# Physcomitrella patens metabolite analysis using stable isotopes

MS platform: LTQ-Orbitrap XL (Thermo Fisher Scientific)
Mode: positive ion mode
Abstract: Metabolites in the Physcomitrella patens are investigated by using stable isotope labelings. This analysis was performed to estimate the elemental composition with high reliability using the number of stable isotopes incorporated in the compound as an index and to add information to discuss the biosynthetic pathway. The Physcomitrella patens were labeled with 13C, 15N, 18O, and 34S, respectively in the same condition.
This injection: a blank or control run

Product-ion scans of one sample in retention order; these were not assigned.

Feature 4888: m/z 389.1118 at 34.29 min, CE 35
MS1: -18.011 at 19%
(149.066, 15), (166.858, 8), (223.095, 9), (281.211, 3), (297.052, 100),
(325.077, 13), (326.218, 6), (342.803, 7), (371.097, 22)

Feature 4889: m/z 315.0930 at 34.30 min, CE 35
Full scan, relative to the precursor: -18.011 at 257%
(223.132, 6), (269.035, 7), (270.150, 11), (273.784, 18), (279.203, 3),
(291.994, 3), (294.352, 10), (297.073, 100), (299.009, 6)

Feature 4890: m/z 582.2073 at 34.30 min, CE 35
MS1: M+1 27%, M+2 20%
(355.117, 15), (371.059, 100), (518.756, 11), (536.105, 3), (564.266, 4)

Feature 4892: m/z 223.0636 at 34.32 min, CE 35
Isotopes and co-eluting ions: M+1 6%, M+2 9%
(182.981, 4), (207.066, 100), (208.132, 17), (209.069, 8)

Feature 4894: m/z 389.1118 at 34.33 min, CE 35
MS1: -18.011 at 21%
(149.108, 11), (166.954, 8), (223.060, 7), (281.102, 3), (296.928, 100),
(325.068, 11), (326.132, 7), (342.715, 6), (370.863, 23)

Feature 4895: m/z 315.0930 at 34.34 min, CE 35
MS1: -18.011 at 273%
(223.126, 15), (254.281, 5), (269.061, 22), (270.278, 15), (272.809, 15),
(273.924, 42), (279.029, 12), (287.171, 6), (296.149, 18), (297.144, 100)

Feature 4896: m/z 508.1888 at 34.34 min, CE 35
(223.196, 19), (239.925, 5), (281.095, 7), (296.964, 37), (371.080, 81),
(444.983, 100), (462.413, 94), (463.238, 5), (467.029, 7), (471.225, 6)

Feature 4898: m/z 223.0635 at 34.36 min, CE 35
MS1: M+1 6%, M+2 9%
(183.118, 5), (207.077, 100), (208.138, 20), (209.088, 9)

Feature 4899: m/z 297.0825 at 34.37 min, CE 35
(281.051, 100)

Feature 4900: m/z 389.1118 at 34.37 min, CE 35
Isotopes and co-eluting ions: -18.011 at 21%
(149.077, 10), (223.097, 5), (297.009, 100), (325.307, 6), (326.144, 4),
(370.983, 23)

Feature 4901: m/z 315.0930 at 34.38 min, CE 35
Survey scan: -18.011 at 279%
(223.204, 10), (269.313, 9), (270.295, 6), (273.730, 33), (279.020, 6),
(287.053, 8), (296.911, 100)

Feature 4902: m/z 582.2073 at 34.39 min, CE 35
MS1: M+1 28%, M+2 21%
(223.193, 4), (297.041, 4), (355.134, 24), (370.945, 100), (518.870, 13)

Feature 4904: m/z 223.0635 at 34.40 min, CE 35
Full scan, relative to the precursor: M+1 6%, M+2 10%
(182.962, 5), (207.088, 100), (208.064, 20), (209.043, 9)

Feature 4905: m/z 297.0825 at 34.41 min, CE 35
(281.132, 100)

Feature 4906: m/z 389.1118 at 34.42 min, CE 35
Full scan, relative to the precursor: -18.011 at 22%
(149.165, 12), (223.103, 7), (281.159, 5), (296.978, 100), (325.087, 6),
(326.306, 4), (371.027, 20)

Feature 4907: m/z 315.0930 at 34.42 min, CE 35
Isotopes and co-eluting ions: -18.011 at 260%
(223.151, 7), (269.144, 20), (270.242, 7), (273.104, 4), (273.991, 24),
(287.023, 9), (296.948, 100), (299.046, 8), (305.881, 8), (308.788, 4)

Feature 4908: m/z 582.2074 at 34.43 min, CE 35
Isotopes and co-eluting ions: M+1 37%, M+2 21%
(222.984, 4), (355.114, 14), (371.040, 100), (518.890, 8)

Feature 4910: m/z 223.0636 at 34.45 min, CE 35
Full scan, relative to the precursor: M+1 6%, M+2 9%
(182.964, 5), (207.071, 100), (208.119, 20), (209.101, 8)

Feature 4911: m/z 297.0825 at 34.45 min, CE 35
(281.088, 100)

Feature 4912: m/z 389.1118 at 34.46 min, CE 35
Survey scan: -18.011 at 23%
(149.141, 12), (167.030, 6), (223.173, 9), (296.960, 100), (325.046, 6),
(343.136, 3), (344.171, 3), (347.966, 3), (371.218, 14)

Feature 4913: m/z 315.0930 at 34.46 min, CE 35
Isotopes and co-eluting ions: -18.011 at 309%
(223.177, 13), (252.747, 6), (270.097, 6), (273.326, 7), (274.010, 24),
(279.227, 7), (281.112, 5), (287.054, 5), (291.784, 5), (296.965, 100)

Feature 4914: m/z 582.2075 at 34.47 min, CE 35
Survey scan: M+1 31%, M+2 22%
(223.097, 4), (281.087, 3), (355.080, 13), (371.011, 100), (518.914, 5)

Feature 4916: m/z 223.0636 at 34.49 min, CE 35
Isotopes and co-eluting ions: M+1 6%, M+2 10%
(182.956, 5), (207.131, 100), (208.152, 19), (209.034, 8)

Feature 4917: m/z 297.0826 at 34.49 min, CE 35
(281.090, 100)

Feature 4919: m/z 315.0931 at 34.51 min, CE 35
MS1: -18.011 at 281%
(223.216, 7), (261.262, 4), (268.989, 7), (270.219, 5), (273.069, 7),
(273.934, 26), (279.239, 7), (290.764, 7), (297.104, 100), (299.846, 4)

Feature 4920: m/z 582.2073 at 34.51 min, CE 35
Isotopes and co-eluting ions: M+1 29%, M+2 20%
(223.087, 4), (355.195, 25), (371.044, 100), (518.836, 14)

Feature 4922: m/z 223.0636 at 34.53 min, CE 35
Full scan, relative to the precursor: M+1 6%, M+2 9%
(183.079, 5), (207.056, 100), (208.098, 19), (209.080, 10)

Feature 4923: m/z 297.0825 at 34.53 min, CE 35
(281.138, 100)

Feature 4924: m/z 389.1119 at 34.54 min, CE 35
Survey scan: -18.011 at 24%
(149.072, 13), (166.905, 5), (223.069, 4), (281.094, 4), (296.922, 100),
(325.303, 8), (343.257, 5), (347.669, 4), (353.286, 4), (370.944, 24)

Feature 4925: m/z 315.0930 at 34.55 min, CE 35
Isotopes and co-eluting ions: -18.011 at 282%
(223.253, 11), (226.938, 6), (246.885, 7), (269.182, 15), (270.248, 9),
(273.017, 7), (273.902, 40), (279.217, 9), (291.935, 7), (296.884, 100)
